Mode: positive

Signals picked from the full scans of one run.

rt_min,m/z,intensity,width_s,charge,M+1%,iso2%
16.88,391.294,5.7e1,9,-,-,-
16.88,608.613,5.3e1,5,-,-,-
16.88,606.601,4.9e1,5,-,-,-
16.90,620.617,5.6e1,9,-,-,-
16.90,592.595,5.3e1,8,-,-,-
16.93,622.629,4.7e1,3,-,-,-
16.95,144.990,7.2e1,10,-,-,-
16.99,339.345,1.7e3,3,-,-,-
16.99,675.683,9.0e2,3,1,45,13
16.99,338.875,3.9e2,2,-,-,-
16.99,340.363,2.2e2,5,-,-,-
16.99,228.203,2.1e2,4,1,17,-
16.99,406.335,1.6e2,3,1,26,-
16.99,226.191,6.9e1,4,-,-,-
16.99,284.193,6.6e1,5,-,-,-
16.99,360.338,5.3e1,4,-,-,-
17.00,338.790,4.7e2,3,-,-,-
17.00,250.185,3.1e2,5,-,-,-
17.00,321.322,2.9e2,5,1,28,-
17.00,251.194,6.0e1,2,-,-,-
17.01,312.335,1.4e2,4,-,-,-
17.05,622.630,5.9e1,3,-,-,-
17.06,564.556,6.3e1,9,-,-,-
17.06,630.603,4.8e1,5,-,-,-
17.06,634.630,5.3e1,3,-,-,-
17.06,621.612,4.8e1,6,-,-,-
17.08,608.620,6.0e1,9,-,-,-
17.09,554.580,4.7e1,4,1,35,-
17.10,590.569,5.6e1,7,-,-,-
17.11,764.552,1.3e2,6,1,53,-
17.11,708.522,9.6e1,5,1,52,-
17.11,742.505,7.4e1,6,-,-,-
17.12,750.532,2.5e2,6,1,53,23
17.12,764.542,1.4e2,6,1,51,-
17.12,685.453,9.7e1,5,-,-,-
17.12,596.612,6.2e1,5,-,-,-
17.12,578.578,6.0e1,4,-,-,-
17.12,763.527,8.5e1,6,-,-,-
17.12,596.619,5.0e1,13,-,-,-
17.13,606.602,7.6e1,14,-,-,-
17.13,552.557,6.0e1,7,-,-,-
17.14,634.625,6.3e1,3,1,60,-
17.14,604.591,6.3e1,19,-,-,-
17.15,636.646,6.4e1,9,-,-,-
17.15,605.584,5.2e1,6,-,-,-
17.16,622.636,7.6e1,8,1,49,-
17.16,620.620,6.9e1,11,-,-,-
17.16,632.618,5.0e1,6,-,-,-
17.17,608.614,7.1e1,12,-,-,-
17.17,592.586,6.5e1,21,-,-,-
17.17,674.663,5.1e1,4,-,-,-
17.17,676.674,5.1e1,13,-,-,-
17.17,594.597,6.7e1,5,-,-,-
17.17,646.627,6.4e1,20,-,-,-
17.18,144.992,7.2e1,6,-,-,-
17.19,650.649,5.5e1,4,-,-,-
17.19,590.578,5.2e1,13,-,-,-
17.19,607.606,5.0e1,12,-,-,-
17.19,339.356,4.9e1,6,-,-,-
17.19,638.655,4.7e1,6,-,-,-
17.20,566.574,6.1e1,4,-,-,-
17.20,593.586,4.6e1,7,-,-,-
17.21,594.606,6.1e1,4,-,-,-
17.22,608.627,7.3e1,4,-,-,-
17.22,102.131,5.5e1,42,-,-,-
17.23,582.608,6.3e1,4,-,-,-
17.23,642.607,4.7e1,5,-,-,-
17.23,658.624,5.2e1,9,-,-,-
17.25,620.611,7.0e1,9,-,-,-
17.25,634.624,6.5e1,6,-,-,-
17.25,633.607,4.6e1,4,-,-,-
17.26,578.569,6.3e1,15,-,-,-
17.26,548.530,5.2e1,3,-,-,-
17.26,619.600,4.8e1,15,-,-,-
17.26,602.566,4.7e1,5,-,-,-
17.26,591.569,4.6e1,17,-,-,-
17.28,552.553,5.3e1,7,-,-,-
17.28,624.639,5.1e1,3,-,-,-
17.30,662.662,5.5e1,5,-,-,-
17.31,580.587,8.2e1,23,-,-,-
17.31,594.596,7.6e1,5,-,-,-
17.31,632.616,5.9e1,11,-,-,-
17.31,524.515,5.5e1,11,-,-,-
17.32,593.579,5.4e1,4,-,-,-
17.32,650.664,5.3e1,11,-,-,-
17.32,554.571,4.6e1,11,-,-,-
17.32,630.606,4.6e1,8,-,-,-
17.34,648.644,5.3e1,7,-,-,-
17.34,582.596,5.7e1,7,-,-,-
17.34,690.686,5.2e1,4,-,-,-
17.35,608.623,7.8e1,9,-,-,-
17.35,564.555,5.5e1,7,-,-,-
17.35,646.637,5.1e1,5,-,-,-
17.37,664.673,5.3e1,6,-,-,-
17.39,580.582,7.0e1,16,-,-,-
17.39,576.555,5.4e1,14,-,-,-
17.39,538.539,5.9e1,25,-,-,-
17.40,607.597,4.6e1,5,-,-,-
17.41,606.609,7.7e1,11,-,-,-
17.41,620.615,7.2e1,4,-,-,-
17.41,273.172,5.8e1,5,-,-,-
17.41,548.523,5.0e1,14,-,-,-
17.42,636.643,5.8e1,6,-,-,-
17.43,144.986,6.6e1,3,-,-,-
17.43,550.542,4.6e1,7,-,-,-
17.44,620.606,6.4e1,12,-,-,-
17.44,618.604,5.8e1,14,-,-,-
17.44,650.651,5.4e1,5,-,-,-
17.44,579.577,4.8e1,7,-,-,-
17.45,636.632,6.3e1,4,-,-,-
17.45,619.603,5.4e1,9,-,-,-
17.45,616.582,5.0e1,10,-,-,-
17.45,646.627,5.0e1,5,-,-,-
17.45,568.583,5.7e1,9,-,-,-
17.46,582.602,5.3e1,5,-,-,-
17.47,610.629,6.8e1,12,-,-,-
17.48,594.598,6.7e1,2,1,58,-
17.48,660.653,4.7e1,8,-,-,-
17.50,650.662,5.4e1,9,-,-,-
17.50,562.534,4.8e1,8,-,-,-
17.50,606.600,7.3e1,19,-,-,-
17.50,552.553,5.6e1,5,-,-,-
17.51,578.568,6.2e1,9,-,-,-
17.52,550.537,4.7e1,11,-,-,-
17.53,636.652,5.9e1,6,-,-,-
17.53,566.566,5.7e1,16,-,-,-
17.54,592.583,8.5e1,9,1,57,-
17.54,604.584,6.7e1,14,-,-,-
17.54,596.607,6.2e1,6,-,-,-
17.54,664.672,6.0e1,10,-,-,-
17.54,582.593,5.2e1,4,-,-,-
17.54,605.585,4.9e1,5,-,-,-
17.55,622.628,6.3e1,8,-,-,-
17.55,638.654,5.0e1,6,-,-,-
17.55,688.658,4.7e1,4,1,49,-
17.55,338.347,6.6e1,8,-,-,-
17.55,182.198,4.9e1,14,-,-,-
17.56,608.610,7.0e1,8,-,-,-
17.56,634.623,5.8e1,7,-,-,-
17.56,552.559,4.8e1,5,-,-,-
17.58,102.130,8.2e1,9,-,-,-
17.59,171.191,1.8e2,3,-,-,-
17.59,102.133,8.3e1,6,-,-,-
17.59,100.116,7.4e1,4,-,-,-
17.61,467.114,8.4e1,3,-,-,-
17.63,576.564,5.0e1,5,-,-,-
17.64,634.880,5.1e1,5,-,-,-
17.65,226.960,1.7e2,13,-,-,-
17.66,690.677,5.6e1,3,-,-,-
17.66,566.897,6.1e1,10,-,-,-
17.66,607.600,5.3e1,18,-,-,-
17.66,590.572,4.9e1,11,-,-,-
17.67,618.596,5.7e1,13,-,-,-
17.67,469.938,5.1e1,6,-,-,-
17.69,430.927,1.1e2,10,-,-,-
17.70,622.631,6.8e1,10,-,-,-
17.70,638.642,4.7e1,6,-,-,-
17.71,590.564,5.1e1,12,-,-,-
17.71,619.595,5.0e1,5,-,-,-
17.72,620.605,7.2e1,4,-,-,-
17.72,566.572,7.0e1,9,-,-,-
17.72,596.618,5.6e1,10,-,-,-
17.72,644.615,4.9e1,14,-,-,-
17.72,265.971,7.3e1,13,-,-,-
17.72,634.623,6.8e1,9,-,-,-
17.72,624.653,6.7e1,7,-,-,-
17.72,662.658,5.8e1,8,-,-,-
17.72,658.623,5.3e1,3,-,-,-
17.72,273.174,4.6e1,6,-,-,-
17.73,636.648,7.2e1,7,-,-,-
17.73,610.622,6.8e1,6,-,-,-
17.73,578.568,5.8e1,7,-,-,-
17.73,618.598,5.8e1,4,-,-,-
17.73,552.553,5.8e1,10,-,-,-
17.73,674.652,5.2e1,6,-,-,-
17.73,638.655,5.1e1,5,-,-,-
17.73,550.545,4.8e1,7,-,-,-
17.73,690.687,4.7e1,7,-,-,-
17.74,646.631,6.1e1,5,-,-,-
17.74,593.580,5.6e1,8,-,-,-
17.74,590.572,5.5e1,5,-,-,-
17.75,650.659,6.1e1,9,-,-,-
17.76,622.616,6.6e1,7,-,-,-
17.76,582.591,5.4e1,11,-,-,-
17.77,619.602,5.4e1,5,-,-,-
17.77,632.613,5.7e1,4,-,-,-
17.78,103.961,9.9e1,15,-,-,-
17.78,620.621,5.6e1,3,-,-,-
17.78,660.645,4.8e1,8,-,-,-
17.79,144.986,3.3e2,15,1,8,52
17.79,576.554,4.9e1,6,-,-,-
17.81,490.824,8.3e2,2,1,27,16
17.81,449.801,4.7e2,2,-,-,-
17.81,486.833,1.6e2,3,-,-,-
17.82,151.955,2.1e2,2,-,-,-
17.82,153.957,1.8e2,3,-,-,-
17.82,115.970,1.2e2,3,-,-,-
17.82,190.986,9.6e1,2,-,-,-
17.82,295.894,9.6e1,2,-,-,-
17.82,421.805,9.2e1,4,-,-,-
